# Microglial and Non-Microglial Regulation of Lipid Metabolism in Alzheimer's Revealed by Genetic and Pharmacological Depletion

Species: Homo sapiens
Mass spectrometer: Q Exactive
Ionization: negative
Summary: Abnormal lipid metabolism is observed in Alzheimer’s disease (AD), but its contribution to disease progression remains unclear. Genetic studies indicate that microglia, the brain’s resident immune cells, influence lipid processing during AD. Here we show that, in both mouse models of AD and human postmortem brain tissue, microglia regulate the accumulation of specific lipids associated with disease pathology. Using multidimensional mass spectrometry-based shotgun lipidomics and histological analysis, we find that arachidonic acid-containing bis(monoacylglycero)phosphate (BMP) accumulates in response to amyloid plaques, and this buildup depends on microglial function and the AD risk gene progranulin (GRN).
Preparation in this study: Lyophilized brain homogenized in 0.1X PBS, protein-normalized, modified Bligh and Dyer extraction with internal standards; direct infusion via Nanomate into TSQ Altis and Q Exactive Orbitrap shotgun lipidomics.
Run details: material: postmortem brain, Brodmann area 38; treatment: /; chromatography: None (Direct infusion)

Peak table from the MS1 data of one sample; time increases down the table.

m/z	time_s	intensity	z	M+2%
630.535	105	9.7e4	-	-
659.544	105	9.5e4	-	-
783.530	105	8.1e4	-	-
766.565	105	7.5e4	-	-
752.842	105	7.1e4	-	-
718.460	105	6.9e4	-	-
842.539	105	4.1e4	-	-
931.629	106	1.0e5	-	-
827.556	106	1.0e5	-	-
898.500	106	5.5e4	-	-
621.416	106	5.1e4	-	-
919.665	106	9.2e4	-	-
588.501	106	8.7e4	-	-
996.554	106	8.6e4	-	-
730.496	106	8.5e4	-	-
724.444	106	7.8e4	-	-
776.491	106	7.7e4	-	-
619.380	106	7.5e4	-	-
844.533	106	7.4e4	-	-
879.493	106	7.4e4	-	-
678.617	106	6.8e4	-	-
717.468	106	6.4e4	-	-
552.267	106	5.2e4	-	-
746.464	106	4.2e4	-	-
749.523	107	1.5e5	-	-
595.883	107	1.4e5	-	-
678.390	108	7.1e4	-	-
759.472	108	1.5e5	2	-
699.973	108	1.4e5	-	-
917.531	108	1.2e5	-	-
558.308	108	1.1e5	-	-
726.939	108	1.0e5	-	-
790.495	108	9.4e4	-	-
715.468	108	9.4e4	-	-
699.490	108	9.3e4	-	-
759.494	108	9.1e4	-	-
839.589	108	8.2e4	-	-
578.269	108	7.9e4	-	-
680.568	108	7.8e4	-	-
803.513	108	7.3e4	-	-
719.482	108	7.1e4	-	-
892.479	108	6.9e4	-	-
602.514	108	6.4e4	-	-
751.521	108	3.4e4	-	-
744.510	109	1.3e5	-	-
856.501	109	1.1e5	-	-
772.479	109	1.0e5	-	-
582.374	109	9.7e4	-	-
761.545	109	8.3e4	-	-
869.602	109	7.1e4	-	-
566.518	109	7.0e4	-	-
811.561	109	1.3e5	-	-
955.556	109	7.5e4	-	-
865.605	109	7.3e4	-	-
892.922	109	7.0e4	-	-
696.599	109	6.3e4	-	-
875.604	110	9.6e4	-	-
906.513	110	8.2e4	-	-
701.989	110	6.4e4	-	-
774.996	110	5.8e4	-	-
799.530	111	6.3e4	-	-
868.516	111	5.3e4	-	-
861.633	112	1.0e5	-	-
760.941	112	8.6e4	-	-
916.609	112	7.6e4	-	-
738.954	112	6.9e4	-	-
896.558	112	5.6e4	-	-
840.524	113	8.5e4	-	-
783.494	113	8.3e4	-	-
723.490	113	7.1e4	-	-
578.296	113	5.9e4	-	-
864.601	113	3.2e4	-	-
816.525	114	1.4e5	-	-
980.558	114	1.3e5	-	-
899.557	114	1.1e5	-	-
743.481	114	9.8e4	-	-
665.434	114	8.7e4	-	-
810.938	114	8.5e4	-	-
992.916	114	8.0e4	-	-
835.169	114	7.3e4	-	-
888.660	114	5.5e4	-	-
767.480	114	4.9e4	-	-
700.521	114	1.4e5	-	-
607.467	114	1.4e5	-	-
901.619	114	1.4e5	-	-
794.499	114	1.3e5	-	-
749.526	114	1.3e5	-	-
834.261	114	1.1e5	1	-
765.519	114	9.2e4	-	-
823.575	114	7.9e4	-	-
844.511	114	7.1e4	-	-
829.571	114	6.0e4	-	-
811.561	115	1.4e5	-	-
802.509	115	1.3e5	-	-
754.532	115	9.8e4	-	-
862.600	115	9.1e4	-	-
719.484	115	8.1e4	-	-
838.585	115	1.4e5	1	-
765.561	115	1.2e5	-	-
773.486	115	1.1e5	-	-
845.638	115	1.1e5	-	-
843.531	115	1.1e5	-	-
766.389	115	8.5e4	-	-
674.478	115	7.8e4	-	-
558.309	115	6.9e4	-	-
862.646	116	1.4e5	-	-
867.512	116	1.4e5	-	-
842.498	116	1.2e5	-	-
722.507	116	1.1e5	-	-
684.581	116	1.1e5	-	-
760.540	116	1.1e5	-	-
721.514	116	9.3e4	-	-
788.499	116	1.5e5	-	-
580.358	116	1.5e5	-	-
607.381	116	1.4e5	-	-
572.476	116	1.4e5	-	-
588.488	116	1.4e5	-	-
559.467	116	1.3e5	-	-
715.500	116	1.2e5	-	-
908.529	116	1.2e5	-	-
793.551	116	1.2e5	-	-
773.546	116	1.2e5	-	-
616.358	116	1.1e5	2	-
797.542	116	1.1e5	-	-
799.530	116	8.4e4	-	-
872.566	116	8.2e4	-	-
709.456	116	7.3e4	-	-
833.872	116	7.2e4	-	-
591.377	116	6.9e4	-	-
973.828	116	6.7e4	-	-
792.509	116	5.9e4	-	-
701.486	117	1.4e5	-	-
746.504	117	1.4e5	-	-
916.492	117	1.3e5	-	-
618.875	117	1.1e5	2	-
720.853	117	1.1e5	-	-
745.515	117	7.9e4	-	-
759.512	117	7.2e4	-	-
730.496	117	3.7e4	-	-
926.924	118	8.2e4	-	-
582.373	118	7.9e4	-	-
730.479	118	6.8e4	-	-
875.603	119	8.0e4	-	-
800.516	119	5.0e4	-	-
586.309	119	4.4e4	-	-
744.547	120	1.1e5	-	-
615.253	120	8.4e4	-	-
773.989	120	7.7e4	-	-
835.171	120	5.8e4	-	-
753.011	120	5.3e4	-	-
724.444	120	9.1e4	-	-
595.883	121	1.1e5	-	-
760.941	121	1.1e5	-	-
583.467	122	5.5e4	-	-
974.779	122	1.4e5	-	-
699.471	122	1.3e5	-	-
607.883	122	1.1e5	-	-
772.479	122	1.1e5	-	-
736.387	122	1.1e5	-	-
582.278	122	1.0e5	-	-
833.876	122	1.0e5	-	-
806.564	122	1.0e5	-	-
792.523	122	9.8e4	-	-
715.468	122	9.7e4	-	-
601.492	122	9.6e4	-	-
936.929	122	9.4e4	-	-
756.510	122	9.0e4	-	-
871.617	122	8.6e4	-	-
702.509	122	8.5e4	-	-
678.239	122	8.3e4	-	-
869.600	122	7.8e4	-	-
844.533	122	7.5e4	-	-
674.478	122	6.9e4	-	-
716.517	122	6.6e4	-	-
776.936	122	6.5e4	-	-
804.547	122	6.5e4	-	-
746.527	122	6.5e4	-	-
558.278	122	6.5e4	-	-
752.542	122	6.0e4	-	-
751.521	122	6.0e4	-	-
736.434	123	1.3e5	-	-
688.477	123	1.3e5	-	-
559.467	123	1.2e5	-	-
812.573	123	1.1e5	-	-
748.494	123	1.1e5	-	-
778.534	123	8.5e4	1	-
778.530	123	8.4e4	1	-
894.616	123	1.4e5	-	-
903.598	123	1.3e5	-	-
834.783	123	1.1e5	-	-
845.639	123	9.4e4	-	-
875.604	123	8.7e4	-	-
898.500	123	8.1e4	-	-
631.467	123	6.9e4	-	-
845.602	123	6.9e4	-	-
720.853	125	8.1e4	-	-
880.601	125	7.7e4	-	-
698.965	126	1.1e5	-	-
868.513	126	9.7e4	-	-
977.540	126	7.3e4	-	-
686.851	126	6.3e4	-	-
712.434	126	6.1e4	-	-
678.470	126	5.9e4	-	-
879.493	126	9.1e4	-	-
879.620	126	6.9e4	-	-
718.480	126	4.6e4	-	-
788.574	127	1.4e5	-	-
790.495	127	9.8e4	-	-
730.480	127	9.5e4	-	-
760.539	127	9.1e4	-	-
596.387	127	8.2e4	-	-
767.480	127	6.9e4	-	-
888.661	127	6.5e4	-	-
591.375	127	6.3e4	-	-
709.457	127	6.0e4	-	-
761.545	128	6.9e4	-	-
749.523	129	1.2e5	-	-
730.496	129	8.1e4	-	-
752.552	129	8.7e4	-	-
729.009	129	8.1e4	-	-
566.518	129	7.3e4	-	-
752.842	129	6.7e4	-	-
918.660	130	1.2e5	-	-
769.527	130	1.2e5	-	-
917.531	130	1.1e5	-	-
806.563	130	1.0e5	-	-
778.529	130	8.8e4	-	-
817.528	130	8.3e4	-	-
803.535	130	8.2e4	-	-
899.557	130	7.6e4	-	-
578.439	130	7.5e4	-	-
723.490	130	7.2e4	-	-
774.495	130	3.3e4	-	-
765.561	130	1.4e5	-	-
931.629	130	1.3e5	-	-
854.574	130	1.2e5	-	-
834.261	130	1.2e5	-	-
742.532	130	1.2e5	-	-
580.358	130	1.1e5	2	-
572.476	130	1.1e5	-	-
722.508	130	9.5e4	-	-
681.467	130	9.1e4	-	-
799.531	130	8.3e4	-	-
719.482	130	7.2e4	-	-
916.609	130	7.0e4	-	-
992.916	130	6.9e4	-	-
757.515	130	3.8e4	-	-
557.315	130	3.4e4	-	-
840.597	130	3.2e4	-	-
826.552	131	1.5e5	-	-
896.558	131	8.0e4	-	-
746.464	131	6.3e4	-	-
870.938	131	6.1e4	-	-
764.003	132	1.3e5	-	-
727.541	132	1.2e5	-	-
701.486	132	1.1e5	-	-
795.528	132	1.0e5	-	-
860.585	132	7.3e4	-	-
728.553	132	6.2e4	-	-
997.703	132	5.2e4	-	-
831.588	132	4.7e4	-	-
761.545	132	4.7e4	-	-
794.942	132	4.5e4	-	-
749.524	132	1.4e5	-	-
630.535	132	1.0e5	-	-
665.220	132	3.4e4	-	-
563.499	133	9.4e4	-	-
863.603	133	6.7e4	-	-
898.500	133	5.6e4	-	-
827.557	134	1.2e5	-	-
834.263	134	1.1e5	-	-
823.561	134	1.0e5	-	-
955.556	134	8.5e4	-	-
880.601	134	7.6e4	-	-
602.514	134	6.6e4	-	-
608.385	134	5.8e4	-	-
936.663	134	4.7e4	-	-
830.584	134	4.6e4	-	-
779.537	134	4.1e4	-	-
759.512	134	6.1e4	-	-
581.366	135	1.3e5	-	-
842.498	135	1.1e5	-	-
698.966	135	1.0e5	-	-
792.523	135	8.5e4	-	-
973.829	135	7.4e4	-	-
833.875	135	7.2e4	-	-
751.521	135	6.6e4	-	-
583.468	135	6.6e4	-	-
659.544	136	1.5e5	-	-
918.826	136	1.4e5	-	-
715.500	136	1.2e5	-	-
824.570	136	1.1e5	-	-
616.358	136	9.9e4	-	-
970.930	136	7.3e4	-	-
586.309	136	6.3e4	-	-
903.599	136	1.3e5	-	-
974.823	136	1.1e5	-	-
715.468	136	9.4e4	-	-
759.494	137	1.0e5	-	-
865.605	137	7.6e4	-	-
609.483	137	6.8e4	-	-
835.171	137	6.6e4	-	-
775.503	137	5.4e4	-	-
678.458	138	1.4e5	-	-
699.974	138	1.3e5	-	-
764.004	138	1.2e5	-	-
899.556	138	7.8e4	-	-
922.648	139	1.4e5	-	-
722.507	139	1.2e5	-	-
802.510	139	1.1e5	-	-
781.513	139	1.0e5	-	-
730.496	139	9.2e4	-	-
772.981	139	8.4e4	-	-
736.387	139	8.1e4	-	-
996.554	139	8.1e4	-	-
869.602	139	7.7e4	-	-
872.566	139	7.7e4	-	-
760.537	139	7.6e4	-	-
892.479	139	7.3e4	-	-
893.483	139	7.3e4	-	-
842.926	139	7.0e4	-	-
833.873	139	6.5e4	-	-
788.298	139	3.4e4	-	-
796.507	139	1.1e5	1	-
718.479	140	6.3e4	-	-
583.467	140	4.1e4	-	-
702.509	140	9.9e4	-	-
730.981	140	7.2e4	-	-
719.482	140	7.1e4	-	-
697.456	141	6.7e4	-	-
749.525	141	1.3e5	-	-
665.434	141	8.2e4	-	-
835.171	141	6.3e4	-	-
868.513	141	6.2e4	-	-
817.528	141	6.2e4	-	-
778.530	142	8.9e4	-	-
578.269	142	7.3e4	-	-
896.557	142	5.9e4	-	-
665.215	142	5.3e4	-	-
856.501	143	1.1e5	-	-
724.444	143	8.6e4	-	-
678.467	143	8.1e4	-	-
766.564	143	7.6e4	-	-
674.478	143	5.8e4	-	-
835.783	143	5.1e4	-	-
651.401	143	7.6e4	-	-
845.558	143	7.6e4	-	-
892.923	143	7.2e4	-	-
804.561	143	5.7e4	-	-
777.556	144	1.1e5	-	-
772.479	144	1.0e5	-	-
582.373	144	7.5e4	-	-
591.376	144	5.9e4	-	-
854.490	144	1.0e5	-	-
619.380	144	9.7e4	-	-
902.539	144	8.5e4	-	-
898.500	144	7.8e4	-	-
716.517	144	7.7e4	-	-
898.646	144	7.0e4	-	-
853.838	144	6.4e4	-	-
726.939	144	6.0e4	-	-
702.509	144	5.5e4	-	-
992.915	145	7.0e4	-	-
701.525	145	5.1e4	-	-
767.513	145	3.2e4	-	-
698.965	146	1.3e5	2	-
700.479	146	1.3e5	2	-
827.557	146	8.4e4	-	-
875.604	146	7.4e4	-	-
775.501	146	5.1e4	-	-
870.614	147	1.5e5	-	-
595.883	147	1.4e5	-	-
604.860	147	1.3e5	-	-
903.598	147	1.3e5	-	-
862.646	147	1.3e5	-	-
926.925	147	1.1e5	-	-
974.823	147	9.9e4	-	-
866.513	147	9.7e4	-	-
712.434	147	9.3e4	-	-
723.450	147	9.2e4	-	-
862.600	147	9.2e4	-	-
860.585	147	7.8e4	-	-
840.524	147	7.1e4	-	-
806.563	147	6.5e4	-	-
833.875	147	6.2e4	-	-
835.785	147	3.6e4	-	-
580.358	147	1.2e5	-	-
697.456	147	7.8e4	-	-
936.929	147	6.2e4	-	-
756.511	148	9.1e4	-	-
730.480	148	8.7e4	-	-
752.546	148	6.9e4	-	-
737.437	148	5.4e4	-	-
798.557	148	5.3e4	-	-
897.578	148	4.7e4	-	-
843.530	148	1.1e5	-	-
768.541	148	5.1e4	-	-
885.586	149	1.4e5	-	-
746.505	149	1.3e5	-	-
834.575	149	1.2e5	-	-
